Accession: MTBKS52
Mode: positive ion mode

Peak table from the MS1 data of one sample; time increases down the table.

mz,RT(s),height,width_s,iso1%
354.283,636,2.2e1,7,-
111.983,637,1.7e1,4,-
158.005,637,1.5e1,6,-
114.969,637,8.1e0,4,-
519.146,637,2.0e0,6,-
112.519,637,1.4e1,10,-
155.005,638,1.4e1,3,-
731.299,638,1.4e1,4,-
159.969,638,1.3e1,7,-
102.126,638,5.1e0,4,-
111.520,638,2.6e1,21,-
140.999,639,1.7e1,6,-
117.961,639,9.1e0,10,-
100.010,639,7.3e0,6,-
126.959,639,6.1e0,4,-
153.130,639,4.2e0,8,-
102.095,639,4.1e0,5,-
171.994,640,1.1e1,6,-
243.889,640,9.8e0,4,-
101.071,640,8.9e0,8,-
286.883,640,5.1e0,5,-
127.971,640,4.1e0,4,-
102.015,640,3.6e0,3,-
470.163,640,2.0e0,4,-
100.510,641,3.3e1,46,-
125.981,641,9.3e0,5,-
137.987,641,5.8e0,5,-
182.986,641,1.9e1,9,-
110.521,641,6.1e0,6,-
102.089,641,4.4e0,17,-
596.311,641,3.0e0,5,-
139.991,643,3.5e1,3,-
730.308,643,1.9e1,4,-
519.105,643,2.0e0,3,-
241.886,643,2.2e1,6,-
169.980,643,1.1e1,8,-
101.504,643,5.1e0,6,-
179.001,644,6.1e0,3,-
145.962,644,1.2e1,5,-
149.959,644,6.1e0,3,-
